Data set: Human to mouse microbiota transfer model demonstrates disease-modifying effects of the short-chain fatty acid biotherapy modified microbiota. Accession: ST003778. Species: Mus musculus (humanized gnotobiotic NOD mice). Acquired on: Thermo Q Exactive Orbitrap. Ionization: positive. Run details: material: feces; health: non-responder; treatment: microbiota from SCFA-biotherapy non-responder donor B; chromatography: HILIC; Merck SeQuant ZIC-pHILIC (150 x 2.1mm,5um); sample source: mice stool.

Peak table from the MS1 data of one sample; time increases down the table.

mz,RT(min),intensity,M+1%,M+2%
280.129,8.83,4.1e6,-,-
301.140,8.83,1.9e6,-,-
360.129,8.83,1.1e6,-,-
455.117,8.85,4.2e6,-,-
317.135,8.85,1.5e6,-,-
432.198,8.86,2.3e6,-,-
214.072,8.86,1.8e6,-,-
374.204,8.86,1.7e6,-,-
343.151,8.86,1.5e6,-,-
255.107,8.86,1.2e6,-,-
336.129,8.86,1.2e6,-,-
209.068,8.86,1.1e6,-,-
244.099,8.88,2.0e6,-,-
407.192,8.88,1.8e6,-,-
287.161,8.88,1.3e6,-,-
204.044,8.88,1.1e6,-,-
215.139,8.89,5.1e6,13,-
128.071,8.89,2.7e6,-,-
224.129,8.89,2.2e6,-,-
323.161,8.89,2.0e6,-,-
278.125,8.91,3.9e6,-,-
204.087,8.91,3.7e6,-,-
306.144,8.91,2.6e6,-,-
210.098,8.91,2.2e6,-,-
283.079,8.91,1.9e6,-,-
197.103,8.91,1.3e6,-,-
417.188,8.91,1.2e6,-,-
279.095,8.91,1.1e6,-,-
227.140,8.92,5.4e6,-,-
284.125,8.92,4.0e6,-,-
330.118,8.92,2.1e6,-,-
208.097,8.94,3.5e6,-,-
465.272,8.94,2.1e6,-,-
358.163,8.94,1.2e6,-,-
292.191,8.95,1.1e6,-,-
260.092,8.97,2.0e6,-,-
361.161,8.97,1.5e6,-,-
286.161,8.97,1.1e6,-,-
144.066,8.98,5.3e6,-,-
299.123,8.98,3.8e6,-,-
266.125,8.98,2.2e6,-,-
238.094,8.98,1.7e6,-,-
149.081,8.98,1.1e6,-,-
312.144,9.00,2.4e6,-,-
307.103,9.00,1.6e6,-,-
309.200,9.00,1.2e6,-,-
166.108,9.01,1.4e6,-,-
380.178,9.03,1.3e6,-,-
382.209,9.03,1.2e6,-,-
333.164,9.03,1.1e6,-,-
234.077,9.04,3.0e6,-,-
117.055,9.04,1.6e6,-,-
99.055,9.04,1.4e6,-,-
210.088,9.06,3.8e6,-,-
234.134,9.06,3.6e6,-,-
357.183,9.06,2.2e6,-,-
332.159,9.07,3.1e6,-,-
231.114,9.07,2.4e6,-,-
255.098,9.07,1.4e6,-,-
306.192,9.07,1.2e6,-,-
199.061,9.07,1.1e6,-,-
114.055,9.07,1.0e6,-,-
240.135,9.07,1.0e6,-,-
230.150,9.09,5.1e6,-,-
367.163,9.09,1.2e6,-,-
281.125,9.10,1.2e6,-,-
185.081,9.10,1.1e6,-,-
296.162,9.12,2.6e6,-,-
308.113,9.12,1.7e6,-,-
203.103,9.12,1.6e6,-,-
259.149,9.12,1.5e6,-,-
226.129,9.13,2.4e6,-,-
176.129,9.13,1.8e6,-,-
227.128,9.13,1.4e6,-,-
362.144,9.13,1.3e6,-,-
263.103,9.13,1.3e6,-,-
271.101,9.13,1.0e6,-,-
586.177,9.15,2.4e6,41,-
391.238,9.15,1.4e6,-,-
126.066,9.15,1.3e6,-,-
326.182,9.15,1.2e6,-,-
264.123,9.16,1.2e6,-,-
253.155,9.16,1.1e6,-,-
320.198,9.16,1.1e6,-,-
330.183,9.16,1.0e6,-,-
274.129,9.18,4.5e6,-,-
146.060,9.18,1.4e6,-,-
233.060,9.18,1.1e6,-,-
159.077,9.19,2.1e6,-,-
351.155,9.19,1.7e6,-,-
293.187,9.19,1.3e6,-,-
415.173,9.19,1.2e6,-,-
218.139,9.19,1.1e6,-,-
296.113,9.21,4.2e6,-,-
209.104,9.21,3.6e6,-,-
216.124,9.21,2.3e6,-,-
216.070,9.21,1.9e6,-,-
286.107,9.21,1.6e6,-,-
374.145,9.21,1.4e6,-,-
406.208,9.21,1.3e6,-,-
246.098,9.22,3.6e6,-,-
254.139,9.22,3.6e6,-,-
338.171,9.22,2.0e6,-,-
203.092,9.22,1.9e6,-,-
424.182,9.22,1.9e6,-,-
556.167,9.22,1.8e6,-,-
99.044,9.22,1.8e6,-,-
186.124,9.22,1.4e6,-,-
662.336,9.22,1.3e6,-,-
336.192,9.24,2.3e6,-,-
836.394,9.24,1.9e6,-,-
397.162,9.24,1.1e6,-,-
326.123,9.25,5.0e6,24,-
228.086,9.25,5.0e6,-,-
316.138,9.25,2.5e6,-,-
208.119,9.25,2.2e6,-,-
173.081,9.25,2.0e6,-,-
324.108,9.25,1.2e6,-,-
382.150,9.25,1.0e6,-,-
176.071,9.25,9.8e5,-,-
322.144,9.27,4.4e6,19,-
140.071,9.27,4.4e6,-,-
387.272,9.27,2.2e6,-,-
217.108,9.27,1.8e6,-,-
308.135,9.29,3.5e6,-,-
282.120,9.29,2.9e6,-,-
349.140,9.29,2.2e6,-,-
257.150,9.29,2.0e6,-,-
269.150,9.29,1.7e6,-,-
835.892,9.29,1.6e6,-,-
220.109,9.29,1.4e6,-,-
367.149,9.29,1.2e6,-,-
247.129,9.29,1.0e6,-,-
451.165,9.30,3.3e6,32,-
110.060,9.30,1.8e6,-,-
194.140,9.30,1.4e6,-,-
243.107,9.30,1.3e6,-,-
354.118,9.30,1.2e6,-,-
299.161,9.30,1.1e6,-,-
232.061,9.30,1.1e6,-,-
306.119,9.32,3.1e6,-,-
293.111,9.32,2.0e6,-,-
187.108,9.32,1.9e6,-,-
275.076,9.33,3.3e6,-,-
291.156,9.33,1.4e6,-,-
300.107,9.33,1.3e6,-,-
138.044,9.33,1.1e6,-,-
197.093,9.35,4.7e6,-,-
409.173,9.35,3.8e6,-,-
255.146,9.35,3.2e6,-,-
172.108,9.35,2.9e6,-,-
154.087,9.35,2.8e6,-,-
378.119,9.35,1.5e6,-,-
366.214,9.35,1.1e6,-,-
323.161,9.35,1.1e6,-,-
137.065,9.35,1.1e6,-,-
291.108,9.36,2.5e6,-,-
332.134,9.36,2.5e6,-,-
276.159,9.36,2.1e6,-,-
184.061,9.36,2.0e6,-,-
225.087,9.36,1.6e6,-,-
347.158,9.36,1.5e6,-,-
198.113,9.36,1.2e6,-,-
218.093,9.36,1.2e6,-,-
356.148,9.36,1.2e6,-,-
318.182,9.36,1.1e6,-,-
243.134,9.36,1.0e6,-,-
354.203,9.38,1.8e6,-,-
269.098,9.38,1.7e6,-,-
158.118,9.38,1.5e6,-,-
262.080,9.38,1.4e6,-,-
456.121,9.38,1.3e6,-,-
247.116,9.38,1.1e6,-,-
188.038,9.39,1.3e6,-,-
364.187,9.39,1.3e6,-,-
118.086,9.39,1.0e6,-,-
295.128,9.41,3.8e6,-,-
111.044,9.41,2.8e6,-,-
329.183,9.41,2.0e6,-,-
175.108,9.41,2.0e6,-,-
387.177,9.41,1.0e6,-,-
333.179,9.41,9.9e5,-,-
278.089,9.42,5.2e6,-,-
665.826,9.42,3.2e6,58,-
262.166,9.42,3.1e6,-,-
162.077,9.42,2.6e6,-,-
174.022,9.42,1.8e6,-,-
272.126,9.42,1.8e6,-,-
254.114,9.42,1.7e6,-,-
334.129,9.42,1.3e6,-,-
360.129,9.42,1.0e6,-,-
175.080,9.44,1.5e6,-,-
267.121,9.44,1.4e6,-,-
187.072,9.44,1.3e6,-,-
276.145,9.45,4.6e6,-,-
324.145,9.45,4.5e6,-,-
334.093,9.45,1.9e6,-,-
394.163,9.45,1.4e6,-,-
364.139,9.45,1.4e6,-,-
303.135,9.45,1.3e6,-,-
